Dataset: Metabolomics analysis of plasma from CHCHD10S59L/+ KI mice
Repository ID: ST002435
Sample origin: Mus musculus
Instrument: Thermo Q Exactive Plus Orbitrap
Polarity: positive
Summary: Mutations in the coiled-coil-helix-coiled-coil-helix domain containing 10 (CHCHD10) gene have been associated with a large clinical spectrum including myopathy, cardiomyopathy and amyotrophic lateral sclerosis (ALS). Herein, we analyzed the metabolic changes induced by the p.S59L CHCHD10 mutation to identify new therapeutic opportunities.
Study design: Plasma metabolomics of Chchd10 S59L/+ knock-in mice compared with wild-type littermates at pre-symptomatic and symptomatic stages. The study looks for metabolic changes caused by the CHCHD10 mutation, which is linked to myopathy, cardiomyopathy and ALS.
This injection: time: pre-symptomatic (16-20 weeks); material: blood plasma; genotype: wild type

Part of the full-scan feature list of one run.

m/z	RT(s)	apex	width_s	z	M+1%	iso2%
244.191	80	4.7e6	2	-	-	-
142.159	80	4.3e6	3	1	13	-
245.150	80	4.0e6	2	1	15	-
159.117	80	3.4e6	3	-	-	-
226.181	80	1.6e7	2	1	15	-
149.133	80	7.5e6	3	1	14	-
449.375	80	5.0e6	3	1	29	-
424.365	80	3.8e6	2	1	24	-
177.128	80	3.4e6	3	-	-	-
200.165	80	5.2e7	2	1	11	-
212.165	80	4.2e7	3	1	13	-
183.138	80	9.7e6	2	1	12	-
85.066	80	2.8e6	5	-	-	-
195.138	81	1.0e7	3	1	13	-
316.285	81	3.8e6	2	1	21	-
502.375	81	3.5e6	2	1	30	-
186.149	81	2.4e7	2	1	11	-
147.117	81	1.4e7	2	1	14	-
165.128	81	1.4e7	2	1	12	-
199.145	81	6.0e6	2	-	-	-
123.117	81	5.8e6	2	1	9	-
550.342	81	5.1e6	3	1	36	-
169.123	81	4.9e6	2	-	-	-
163.112	81	4.7e6	2	1	12	-
439.391	81	2.8e6	2	1	33	-
198.149	81	6.7e7	2	1	12	-
210.149	81	4.3e7	2	1	13	-
228.160	81	3.5e7	2	1	13	-
182.154	81	3.3e7	2	1	12	-
135.117	81	2.0e7	2	1	9	-
181.123	81	1.5e7	2	1	12	-
202.144	81	1.4e7	2	1	13	-
153.128	81	4.8e6	2	1	10	-
170.154	81	3.5e6	2	1	12	-
216.160	81	6.2e6	2	1	12	-
152.144	81	4.0e6	2	-	-	-
181.026	81	2.7e6	2	-	-	-
482.406	82	4.9e6	3	1	36	-
207.160	82	1.0e7	2	1	13	-
226.144	82	3.6e6	3	1	20	-
194.115	82	3.2e6	1	-	-	-
71.050	82	4.3e6	2	-	-	-
172.133	83	7.2e8	2	1	10	-
109.102	83	3.1e8	2	1	9	-
155.107	83	2.9e8	2	1	10	-
173.118	83	6.0e7	3	1	10	-
67.055	83	3.5e7	2	1	6	-
137.096	83	2.9e7	2	1	9	-
119.086	83	2.2e7	3	1	11	-
81.071	83	9.3e6	3	1	8	-
127.112	83	7.7e6	2	1	9	-
184.134	83	7.3e6	3	1	11	-
111.081	83	6.0e6	3	-	-	-
91.055	83	5.2e6	2	-	-	-
171.150	83	9.4e6	3	-	-	-
154.123	83	7.2e6	2	-	-	-
93.071	83	5.3e6	3	1	9	-
107.086	83	2.4e7	3	1	12	4
118.066	83	2.2e7	3	1	9	-
480.279	83	5.3e6	2	1	32	-
83.086	83	5.1e6	2	-	-	-
97.102	83	4.1e6	2	-	-	-
171.102	83	3.8e6	2	-	-	-
170.118	83	4.0e8	3	1	9	-
188.129	83	7.9e7	3	1	9	1
142.123	83	7.3e7	3	1	10	-
124.113	83	6.2e7	2	1	8	-
125.097	83	2.6e7	2	1	8	-
153.091	83	2.5e7	2	1	10	-
152.107	83	2.1e7	3	1	10	-
515.316	83	1.8e7	2	1	30	-
135.081	83	1.5e7	3	1	13	-
498.290	83	1.2e7	2	1	29	-
365.281	83	9.8e6	2	1	28	-
530.316	83	8.6e6	2	-	-	-
381.312	83	6.6e6	2	1	27	-
117.070	83	5.2e6	3	1	14	35
297.255	83	5.0e6	2	1	28	-
426.323	83	4.2e6	2	1	23	-
79.055	83	3.7e6	2	-	-	-
717.527	83	3.5e6	2	2	48	-
123.081	83	3.2e6	4	-	-	-
526.433	83	2.8e6	2	1	26	-
740.041	83	2.7e6	1	-	-	-
158.118	84	5.4e7	3	1	10	-
95.086	84	3.9e7	3	1	8	-
353.281	84	2.4e7	2	1	23	3
308.223	84	2.3e7	2	1	24	2
339.265	84	1.6e7	2	1	19	-
290.212	84	1.2e7	2	1	20	-
351.265	84	4.6e6	2	1	25	-
159.102	84	2.6e6	3	-	-	-
325.249	84	6.4e8	3	1	19	2
141.091	84	2.5e7	3	1	8	-
341.244	84	1.9e7	4	1	21	-
273.186	84	5.9e6	2	1	16	-
262.217	84	3.0e6	2	1	22	-
347.232	84	4.5e6	2	1	20	-
291.196	84	4.3e6	3	1	25	-
272.202	84	4.2e6	3	1	22	-
240.079	84	1.0e7	3	1	16	33
223.053	84	5.2e6	3	1	9	34
122.097	85	3.2e6	2	-	-	-
311.234	85	8.4e7	4	1	18	2
339.229	85	1.0e7	13	1	20	-
531.311	85	2.5e7	6	1	28	-
294.207	85	3.0e6	4	1	28	-
514.285	86	4.0e6	7	-	-	-
156.102	86	3.5e6	8	-	-	-
496.274	86	1.7e7	7	1	30	-
478.365	86	4.3e6	3	1	35	-
130.087	87	6.0e6	58	-	-	-
327.229	88	8.0e6	12	1	18	-
160.134	89	3.3e7	9	1	9	1
343.260	89	1.3e7	12	1	19	2
143.107	90	6.9e6	9	1	10	-
105.034	90	3.1e6	3	1	9	-
616.179	91	1.6e7	5	1	41	9
370.308	92	6.5e6	9	-	-	-
222.069	93	4.4e6	8	1	16	34
114.092	94	3.3e6	6	-	-	-
501.309	94	3.6e6	14	1	12	5
500.306	95	1.2e7	14	-	-	-
254.095	96	9.4e6	9	1	17	36
220.119	96	8.5e6	4	1	10	-
517.332	96	6.3e6	13	-	-	-
386.138	96	4.4e6	7	-	-	-
297.218	96	4.2e6	13	-	-	-
329.244	96	3.6e6	9	-	-	-
242.139	97	3.0e6	4	1	16	-
146.060	98	4.0e6	7	1	11	-
515.316	98	4.3e6	14	-	-	-
201.160	99	3.2e6	7	1	12	-
357.239	99	4.9e6	7	1	22	2
478.365	99	4.1e6	7	1	32	5
323.234	99	8.7e6	9	-	-	-
498.291	99	2.9e6	13	-	-	-
113.035	101	4.5e6	4	1	4	-
123.056	102	4.1e7	5	1	7	-
139.076	106	2.7e6	6	1	11	-
156.102	106	1.6e7	5	1	9	-
186.113	107	3.3e6	6	-	-	-
153.066	112	4.1e6	4	1	8	2
325.250	112	2.7e6	2	1	18	-
338.051	113	2.6e6	8	-	-	-
122.097	113	4.1e6	37	-	-	-
195.123	114	2.8e6	6	-	-	-
464.284	116	7.8e7	2	1	29	3
500.306	116	3.4e7	2	1	29	3
482.295	116	3.1e7	2	1	29	3
517.332	116	1.5e7	2	1	31	4
61.041	116	8.4e7	5	1	0	-
545.306	117	8.0e6	8	1	34	-
240.079	117	1.3e7	4	1	12	32
531.311	120	1.9e7	5	1	28	-
139.051	120	3.8e6	4	1	6	-
514.285	120	3.6e6	6	1	29	-
325.250	120	3.6e6	6	1	22	-
430.128	123	7.8e6	6	1	21	30
109.102	123	2.7e6	12	-	-	-
515.316	123	4.4e6	6	-	-	-
126.022	123	3.0e6	6	-	-	-
154.123	123	2.1e7	7	1	10	1
197.129	123	5.1e6	7	1	11	-
171.150	124	5.7e7	7	1	10	-
214.156	124	3.8e7	7	1	11	-
497.306	124	4.0e6	7	-	-	-
480.279	124	1.4e8	8	1	29	4
533.327	124	7.8e7	7	1	29	4
498.290	124	6.3e7	7	1	28	3
516.300	124	4.5e7	7	1	29	3
463.272	124	4.9e6	8	-	-	-
304.301	124	4.5e6	4	1	25	-
462.269	125	1.7e7	8	-	-	-
361.232	125	4.7e6	5	1	23	5
482.274	125	3.9e6	8	1	37	-
239.150	126	4.5e6	6	-	-	-
176.129	130	2.6e6	6	-	-	-
496.274	130	9.4e6	7	1	29	-
158.118	130	2.7e6	7	-	-	-
514.285	131	3.1e7	7	1	30	-
531.311	131	2.3e7	7	1	30	-
141.091	131	4.3e6	6	1	9	-
347.216	131	2.8e6	8	1	21	4
137.046	132	6.4e6	5	1	7	-
153.066	134	1.3e7	5	1	8	-
154.050	134	4.4e6	5	1	8	-
136.040	134	2.9e6	5	-	-	-
378.165	135	5.3e6	5	1	22	-
140.107	136	3.5e6	6	-	-	-
157.134	136	8.7e6	6	-	-	-
344.215	136	6.3e6	5	1	25	32
200.140	136	7.5e6	6	1	10	-
242.139	138	4.9e6	6	1	14	-
431.238	138	1.3e7	6	1	26	4
417.222	138	3.6e6	9	1	27	-
391.206	138	3.4e6	5	1	25	3
116.071	140	2.8e6	25	-	-	-
377.227	140	4.2e6	6	1	24	-
118.087	140	2.9e6	32	-	-	-
429.222	141	1.2e7	8	1	25	-
471.269	141	2.8e6	4	1	33	-
206.074	141	5.3e6	9	-	-	-
163.031	142	3.0e6	9	1	13	32
224.084	142	3.6e8	9	1	13	33
207.058	142	1.3e8	9	1	13	32
125.016	142	6.3e7	9	1	8	30
179.063	142	2.7e7	9	1	11	31
189.047	142	3.1e6	8	1	14	32
516.363	142	7.3e6	7	1	37	4
416.112	143	6.9e6	7	1	20	30
377.218	144	3.7e6	13	-	-	-
375.211	144	1.8e8	13	1	23	4
516.300	145	4.6e7	9	-	-	-
363.211	145	1.1e7	14	1	20	-
517.304	146	1.3e7	9	-	-	-
480.279	146	7.1e7	9	1	29	4
122.097	147	2.7e6	1	-	-	-
466.318	148	8.2e6	6	1	32	-
448.307	148	5.0e6	6	-	-	-
412.286	148	3.0e6	6	-	-	-
430.296	149	5.9e6	6	-	-	-
116.071	149	2.8e6	13	-	-	-
240.171	149	3.5e6	9	-	-	-
198.098	150	3.0e6	7	-	-	-
361.195	151	3.1e6	9	1	21	-
122.097	151	2.6e6	8	-	-	-
289.177	151	2.8e6	4	1	15	-
427.118	152	5.7e6	5	1	20	4
342.141	152	3.5e6	3	1	13	-
130.087	152	5.0e6	21	-	-	-
254.095	154	4.7e6	3	1	14	31
337.253	157	3.6e6	11	-	-	-
464.264	157	2.7e6	11	1	39	-
146.082	157	6.2e6	73	-	-	-
116.071	157	2.7e6	5	-	-	-
498.290	159	1.2e8	11	-	-	-
481.283	159	2.8e7	11	-	-	-
464.276	159	2.8e6	11	-	-	-
518.295	159	3.6e6	11	-	-	-
533.327	159	2.9e8	11	1	30	4
499.293	159	3.5e7	11	1	12	1
482.274	160	2.8e6	11	-	-	-
480.279	160	9.9e7	11	-	-	-
462.269	160	8.4e7	11	-	-	-
146.081	160	5.8e6	6	1	9	-
482.286	160	3.4e6	11	-	-	-
516.300	162	1.3e8	11	1	30	3
463.272	162	2.3e7	11	-	-	-
500.284	162	3.5e6	11	-	-	-
209.133	162	2.8e6	11	-	-	-
146.081	167	4.9e6	1	-	-	-
447.233	168	8.8e6	14	-	-	-
116.071	169	2.9e6	2	-	-	-
221.111	169	7.9e8	7	1	13	5
237.106	169	9.3e6	11	-	-	-
530.343	169	5.4e6	24	-	-	-
519.312	169	3.6e6	9	1	30	-
387.175	169	3.7e6	9	-	-	-
118.087	170	2.7e6	11	-	-	-
116.071	170	2.7e6	9	-	-	-
549.322	170	4.0e6	9	-	-	-
122.097	170	2.8e6	17	-	-	-
223.052	171	3.5e6	7	-	-	-
502.285	171	2.6e6	9	1	37	-
532.296	171	2.7e6	7	1	25	-
333.164	172	7.5e7	11	-	-	-
389.190	172	7.5e6	13	1	24	6
334.167	173	1.5e7	11	-	-	-
146.081	173	5.5e6	26	-	-	-
335.160	173	3.4e6	11	1	20	-
256.300	173	3.0e6	12	-	-	-
118.087	174	2.6e6	3	-	-	-
139.051	176	4.0e6	5	1	7	-
449.248	176	3.2e6	17	1	27	4
335.180	177	2.8e6	11	-	-	-
321.164	178	4.2e6	12	1	19	5
151.031	179	3.4e6	9	1	13	-
240.079	179	1.2e8	5	1	14	32
195.057	179	1.2e7	5	1	12	30
222.069	179	3.6e6	5	1	12	31
177.047	180	5.2e6	5	1	14	34
205.042	180	3.1e6	5	-	-	-
118.087	180	2.6e6	6	-	-	-
429.186	181	3.8e6	8	-	-	-
279.117	181	1.3e8	11	1	15	4
347.143	182	4.7e6	22	-	-	-
189.047	185	4.5e6	11	-	-	-
238.006	185	3.2e6	5	-	-	-
335.143	185	2.8e6	6	-	-	-
163.031	185	5.6e6	11	-	-	-
166.042	186	3.9e6	11	-	-	-
238.100	186	2.8e9	11	-	-	-
241.100	186	1.2e8	11	-	-	-
220.089	186	3.1e7	11	-	-	-
209.055	186	2.9e7	11	-	-	-
127.013	186	2.8e7	11	-	-	-
208.061	186	1.2e7	11	-	-	-
152.026	186	4.9e6	10	-	-	-
151.031	186	3.2e6	5	-	-	-
115.054	186	2.9e6	5	-	-	-
165.010	187	4.7e6	10	-	-	-
240.097	187	9.1e8	11	-	-	-
239.103	187	3.9e8	11	-	-	-
125.016	187	1.1e8	11	1	8	-
207.058	187	9.1e7	11	-	-	-
222.086	187	9.5e6	11	1	18	-
242.103	187	9.0e6	10	-	-	-
389.190	187	8.8e6	13	-	-	-
221.093	187	5.3e6	10	-	-	-
179.063	188	3.0e7	11	1	14	38
165.047	188	3.2e6	10	-	-	-
319.148	188	5.4e7	12	1	19	6
210.058	188	3.8e6	11	-	-	-
238.002	188	4.9e6	9	-	-	-
116.071	189	2.8e6	16	-	-	-
115.054	189	2.6e6	3	-	-	-
306.136	192	9.7e6	9	1	12	-
122.097	193	3.2e6	10	-	-	-
305.133	193	5.5e7	10	-	-	-
303.117	193	7.5e6	10	-	-	-
415.170	193	4.0e6	13	-	-	-
331.148	194	3.1e6	11	-	-	-
361.159	195	2.7e6	12	-	-	-
116.071	196	2.7e6	2	-	-	-
429.186	196	7.2e6	11	1	23	-
277.138	198	3.3e7	11	1	15	-
359.143	198	1.4e7	9	-	-	-
112.051	200	1.0e7	14	-	-	-
414.133	200	4.0e6	30	-	-	-
400.117	200	3.4e6	28	-	-	-
360.147	200	2.8e6	9	1	8	-
244.093	200	2.7e6	7	1	17	-
432.269	202	1.0e7	12	1	26	3
303.117	204	4.7e6	9	-	-	-
392.173	206	5.5e6	11	1	10	-
170.082	206	3.0e6	5	1	10	-
391.170	206	2.5e7	11	-	-	-
447.196	206	3.6e6	10	1	25	-
305.133	216	7.7e7	9	1	17	4
253.101	221	1.3e7	6	1	13	-
377.154	223	1.1e7	15	-	-	-
160.076	223	5.6e6	10	1	10	-
418.254	224	1.9e7	12	1	25	4
227.126	226	3.0e6	5	1	11	-
114.067	226	1.1e8	7	1	5	-
118.087	226	2.9e6	234	-	-	-
447.196	228	4.7e6	11	1	25	-
116.071	228	2.7e6	170	-	-	-
339.229	229	1.0e8	10	1	20	-
273.106	229	1.0e7	9	-	-	-
254.095	230	4.0e7	10	1	15	32
448.264	234	3.1e6	11	1	32	-
311.197	236	6.3e6	7	-	-	-
446.248	243	7.0e7	14	1	28	-
360.147	245	2.9e6	9	-	-	-
359.143	247	1.4e7	9	-	-	-
404.238	250	2.6e6	19	1	26	4
434.249	251	1.1e7	13	1	27	-
254.095	255	1.9e7	9	1	14	32
189.087	256	3.6e6	6	-	-	-
221.111	261	4.7e6	13	1	14	5
316.188	263	2.9e6	6	1	14	-
432.233	266	6.7e6	13	1	25	-
88.076	270	2.6e6	167	-	-	-
420.233	272	5.9e6	12	1	24	-
251.037	280	3.4e6	8	-	-	-
128.018	280	4.3e6	8	1	3	-
108.012	280	2.9e6	8	-	-	-
126.022	281	9.2e7	8	-	-	-
426.359	289	7.8e6	7	1	27	-
130.098	294	5.7e6	8	1	5	-
70.066	295	2.9e6	9	-	-	-
424.344	298	3.7e6	7	1	25	-
373.205	299	1.7e7	8	1	24	31
302.197	300	1.4e7	7	1	17	2
192.160	302	1.1e7	7	1	10	-
400.344	303	8.4e6	7	-	-	-
221.111	304	3.4e6	5	-	-	-
74.097	307	8.9e6	9	1	5	-
398.328	307	2.6e6	8	1	24	-
158.154	309	6.5e6	7	-	-	-
321.128	313	7.5e6	19	-	-	-
192.160	319	4.6e6	7	1	9	-
372.312	320	3.0e6	6	-	-	-
146.093	327	5.3e6	6	1	6	-
167.093	342	3.4e6	4	1	7	-
342.140	355	2.8e6	3	1	15	-
188.071	357	9.5e7	4	1	12	-
205.098	357	5.1e7	4	1	14	-
118.066	357	4.2e6	4	1	8	-
159.092	357	3.5e6	4	-	-	-
144.081	357	3.0e6	4	1	12	-
321.128	357	2.4e7	4	1	17	5
146.060	357	7.2e6	4	1	9	-
227.080	358	3.7e6	2	1	11	-
249.062	359	3.4e6	2	1	11	-
202.180	364	5.4e6	3	1	11	-
200.090	366	3.1e6	14	-	-	-
90.977	366	8.9e7	8	1	1	-
